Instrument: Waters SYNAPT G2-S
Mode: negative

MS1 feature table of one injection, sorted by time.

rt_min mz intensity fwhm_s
9.62 544.266 4.1e3 5
9.62 828.483 2.2e3 4
9.62 847.430 1.9e3 17
9.62 640.195 1.6e3 4
9.62 469.284 1.6e3 4
9.62 873.545 1.2e3 12
9.62 814.469 8.0e2 10
9.62 838.431 7.6e2 9
9.63 1043.608 3.2e3 5
9.63 891.475 9.2e2 17
9.65 632.318 5.0e3 5
9.65 810.536 5.0e3 4
9.65 572.298 4.6e3 5
9.65 567.332 3.7e3 8
9.65 1118.650 2.5e3 4
9.65 461.266 2.0e3 6
9.65 749.387 1.5e3 24
9.65 581.314 1.0e3 3
9.65 781.410 7.0e2 46
9.65 811.424 4.9e2 7
9.67 848.545 3.4e3 6
9.67 850.556 1.9e3 45
9.67 419.257 8.1e2 22
9.69 317.213 4.7e3 5
9.69 658.336 3.1e3 5
9.69 592.264 2.8e3 6
9.69 791.481 6.7e2 9
9.69 878.508 6.6e2 5
9.69 304.203 6.3e2 25
9.70 351.221 2.7e3 7
9.70 913.486 1.1e3 9
9.70 794.416 9.6e2 47
9.70 951.519 8.4e2 8
9.70 665.349 8.1e2 27
9.70 927.508 6.8e2 8
9.70 863.442 6.5e2 8
9.70 700.527 5.7e2 8
9.70 751.546 5.0e2 8
9.73 445.132 1.2e3 7
9.73 787.531 8.8e2 8
9.73 843.515 7.8e2 42
9.73 625.336 7.4e2 9
9.73 899.561 7.0e2 11
9.73 279.163 6.5e2 26
9.73 626.335 6.4e2 11
9.73 945.490 5.9e2 7
9.75 568.265 3.1e3 5
9.75 607.421 1.6e3 28
9.75 925.503 1.2e3 34
9.75 416.284 1.0e3 6
9.75 850.444 6.9e2 36
9.75 843.465 5.9e2 7
9.75 792.491 4.9e2 5
9.77 777.387 1.3e3 7
9.77 848.429 8.6e2 16
9.77 805.488 8.0e2 13
9.77 769.380 7.4e2 8
9.77 694.391 6.9e2 5
9.77 933.528 6.7e2 28
9.77 296.617 6.2e2 12
9.78 594.281 4.0e3 3
9.78 329.248 3.8e3 4
9.78 548.298 1.3e3 10
9.78 592.320 5.6e2 7
9.80 984.634 4.4e3 4
9.80 632.318 1.9e3 4
9.80 664.345 1.7e3 27
9.82 554.323 2.5e3 3
9.82 395.248 2.0e3 6
9.82 725.384 1.9e3 40
9.82 793.412 1.8e3 39
9.82 423.251 1.4e3 6
9.82 751.535 1.3e3 12
9.82 1054.802 1.3e3 4
9.82 902.515 1.3e3 24
9.82 811.532 1.1e3 11
9.82 822.412 9.8e2 13
9.82 767.391 8.4e2 29
9.82 851.490 8.0e2 29
9.82 801.536 7.1e2 11
9.82 813.546 6.1e2 18
9.82 844.506 5.0e2 9
9.83 501.099 3.5e3 5
9.83 613.445 2.4e3 4
9.83 321.210 2.4e3 6
9.83 337.058 7.9e2 5
9.83 741.530 7.8e2 9
9.83 878.506 7.6e2 6
9.83 700.527 7.2e2 15
9.83 1104.818 5.9e2 4
9.83 900.571 5.8e2 14
9.83 851.451 5.2e2 15
9.85 271.228 4.5e3 6
9.85 584.319 2.4e3 5
9.85 725.388 2.0e3 21
9.85 269.212 1.4e3 9
9.85 395.152 1.4e3 4
9.85 598.315 9.4e2 7
9.85 532.265 7.9e2 5
9.85 875.554 6.9e2 15
9.85 784.512 5.9e2 6
9.85 706.394 5.3e2 13
9.87 468.305 2.6e3 82
9.87 611.228 2.1e3 6
9.87 596.393 2.0e3 19
9.87 579.291 1.5e3 6
9.87 849.439 1.4e3 44
9.87 853.578 1.3e3 54
9.87 117.929 9.9e2 66
9.87 982.521 9.5e2 33
9.87 216.854 8.6e2 57
9.87 536.297 7.3e2 12
9.87 900.500 6.8e2 66
9.89 926.516 2.0e3 30
9.89 539.335 1.4e3 7
9.89 439.274 1.4e3 7
9.89 656.339 1.3e3 12
9.89 536.371 1.2e3 26
9.89 605.221 8.6e2 26
9.89 815.504 6.9e2 22
9.89 509.331 6.7e2 11
9.91 464.278 2.4e3 5
9.91 387.215 2.3e3 4
9.91 602.217 2.3e3 5
9.91 819.518 1.5e3 29
9.91 726.391 9.7e2 32
9.91 678.361 8.2e2 50
9.91 997.512 8.0e2 30
9.91 881.609 6.5e2 15
9.91 341.212 6.1e2 15
9.91 921.495 5.5e2 32
9.93 424.290 1.4e3 21
9.93 851.561 9.5e2 91
9.93 483.301 9.4e2 9
9.93 896.473 9.0e2 69
9.93 638.367 9.0e2 14
9.93 581.345 8.3e2 37
9.93 983.528 8.0e2 46
9.93 902.550 6.4e2 5
9.95 552.330 3.3e3 11
9.95 520.265 3.0e3 3
9.95 874.486 1.9e3 22
9.95 775.544 1.9e3 26
9.95 508.304 1.7e3 6
9.95 337.239 1.7e3 8
9.95 305.248 1.5e3 9
9.95 962.485 7.2e2 14
9.95 733.547 6.4e2 16
9.95 649.312 6.2e2 6
9.97 951.536 1.7e3 15
9.97 317.212 1.6e3 3
9.97 365.233 1.2e3 7
9.97 537.318 1.1e3 16
9.97 924.510 8.5e2 36
9.97 248.080 5.3e2 9
9.98 497.288 2.6e3 8
9.98 436.283 1.4e3 3
9.98 523.313 1.3e3 6
9.98 391.225 9.7e2 12
9.98 522.318 9.0e2 7
9.98 958.443 7.5e2 15
9.98 632.356 7.0e2 11
9.98 624.352 5.6e2 6
10.00 838.557 3.3e3 4
10.00 411.215 3.0e3 3
10.00 960.635 2.5e3 4
10.00 479.278 2.5e3 9
10.00 814.560 2.4e3 5
10.00 801.551 1.9e3 7
10.00 325.217 1.9e3 6
10.00 281.228 1.4e3 6
10.00 898.489 1.4e3 27
10.00 553.330 1.2e3 10
10.00 869.526 1.1e3 37
10.00 966.527 1.0e3 21
10.00 614.266 1.0e3 7
10.00 850.490 9.3e2 10
10.00 979.499 8.0e2 52
10.00 821.523 7.5e2 31
10.00 650.367 7.5e2 40
10.00 908.537 7.3e2 35
10.00 901.516 7.2e2 13
10.00 711.370 7.1e2 8
10.00 325.187 7.0e2 11
10.00 945.491 6.1e2 18
10.00 690.358 6.0e2 5
10.00 723.500 5.1e2 5
10.02 981.516 2.2e3 29
10.02 626.219 1.6e3 4
10.02 923.508 8.7e2 20
10.02 689.550 5.0e2 9
10.03 321.228 3.7e3 11
10.03 684.244 3.2e3 4
10.03 848.438 2.1e3 13
10.03 850.476 1.2e3 8
10.03 897.478 1.1e3 17
10.03 479.255 8.9e2 5
10.03 876.513 7.7e2 11
10.03 987.491 7.2e2 7
10.03 915.498 5.8e2 9
